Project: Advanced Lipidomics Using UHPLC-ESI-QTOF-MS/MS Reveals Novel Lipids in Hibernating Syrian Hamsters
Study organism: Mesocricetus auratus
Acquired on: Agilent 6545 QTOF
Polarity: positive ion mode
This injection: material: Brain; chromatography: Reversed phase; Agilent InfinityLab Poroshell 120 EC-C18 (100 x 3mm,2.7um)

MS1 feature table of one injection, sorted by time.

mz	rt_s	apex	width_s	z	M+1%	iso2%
140.126	243	4.3e2	13	-	-	-
241.003	243	4.2e2	19	-	-	-
390.337	243	4.5e2	2	-	-	-
812.541	244	1.1e3	9	1	54	-
372.316	244	8.7e2	3	-	-	-
314.305	244	7.3e2	3	-	-	-
172.115	244	5.4e2	6	-	-	-
831.520	244	4.2e2	9	-	-	-
431.364	244	1.0e3	4	1	43	-
780.538	244	5.9e2	39	-	-	-
615.458	244	4.6e2	4	-	-	-
672.423	245	6.4e2	3	-	-	-
702.536	245	5.3e2	32	-	-	-
888.558	245	7.4e2	7	1	67	-
450.378	245	5.0e2	5	-	-	-
350.326	245	5.0e2	74	-	-	-
804.538	245	4.5e2	18	-	-	-
568.192	246	1.3e3	4	-	-	-
455.334	246	1.2e3	4	-	-	-
385.378	246	1.0e3	44	1	32	-
569.192	246	9.2e2	2	-	-	-
570.192	246	5.8e2	3	-	-	-
415.341	246	4.3e2	4	-	-	-
167.154	247	4.9e2	10	-	-	-
234.185	247	4.4e2	5	-	-	-
396.348	247	4.4e2	3	-	-	-
354.336	247	4.3e2	3	-	-	-
573.455	247	4.3e2	9	-	-	-
594.413	248	7.5e2	4	1	47	-
412.389	248	5.6e2	2	-	-	-
532.337	248	4.7e2	3	-	-	-
630.412	248	7.5e2	4	1	57	-
103.131	248	6.5e2	27	-	-	-
360.362	248	5.8e2	127	-	-	-
579.434	248	5.5e2	6	-	-	-
815.525	248	5.3e2	15	-	-	-
796.529	248	5.1e2	6	1	58	-
370.386	248	4.6e2	33	-	-	-
854.518	248	4.3e2	10	-	-	-
510.355	249	1.7e3	3	-	-	-
555.399	249	5.7e2	3	-	-	-
849.531	249	4.4e2	7	1	81	-
838.544	249	4.4e2	12	-	-	-
777.541	249	4.3e2	7	-	-	-
425.368	249	5.3e2	25	-	-	-
729.489	249	5.3e2	3	-	-	-
816.537	249	5.1e2	3	-	-	-
558.424	249	4.7e2	36	-	-	-
857.568	249	4.5e2	5	-	-	-
854.552	249	4.4e2	3	-	-	-
760.512	249	9.3e2	3	-	-	-
832.532	249	7.9e2	19	1	56	-
846.514	250	9.0e2	5	1	55	-
848.528	250	8.6e2	18	-	-	-
728.486	250	7.0e2	4	-	-	-
870.545	250	7.5e2	8	1	73	-
377.328	250	6.4e2	75	-	-	-
814.522	251	6.9e2	14	-	-	-
385.344	251	1.3e3	5	1	28	-
569.416	251	7.3e2	4	-	-	-
399.321	251	5.9e2	18	-	-	-
164.128	251	5.8e2	45	-	-	-
359.316	252	1.1e3	3	-	-	-
737.530	252	5.3e2	25	-	-	-
654.576	252	5.0e2	9	-	-	-
543.436	252	4.5e2	13	-	-	-
213.009	252	4.3e2	4	-	-	-
459.344	252	1.2e3	3	1	42	-
608.428	252	1.2e3	4	1	43	-
397.271	252	7.3e2	4	-	-	-
282.279	252	5.8e2	5	-	-	-
476.392	252	5.1e2	4	-	-	-
340.393	252	1.1e3	58	1	33	-
538.144	252	1.0e3	7	1	54	-
739.605	252	7.6e2	3	1	50	-
783.663	252	7.3e2	4	1	64	-
182.166	252	5.8e2	6	-	-	-
395.356	252	4.5e2	29	-	-	-
521.118	252	4.5e2	3	-	-	-
558.353	253	5.8e2	4	-	-	-
848.558	253	5.7e2	3	-	-	-
816.537	253	5.5e2	2	-	-	-
365.301	253	4.6e2	2	-	-	-
188.968	253	4.4e2	4	-	-	-
552.366	253	6.5e2	4	-	-	-
475.389	253	6.2e2	7	-	-	-
552.403	254	1.0e3	4	-	-	-
388.318	254	5.4e2	42	-	-	-
571.431	254	5.0e2	32	-	-	-
559.431	254	4.9e2	7	-	-	-
382.440	254	9.1e2	18	-	-	-
653.473	254	7.8e2	4	-	-	-
828.505	254	7.5e2	6	1	50	-
369.383	254	1.3e3	42	-	-	-
686.439	254	9.1e2	3	1	50	-
847.552	255	6.1e2	11	-	-	-
294.206	255	4.7e2	41	-	-	-
443.346	256	5.2e2	6	-	-	-
497.345	256	5.1e2	2	-	-	-
840.536	256	4.4e2	3	-	-	-
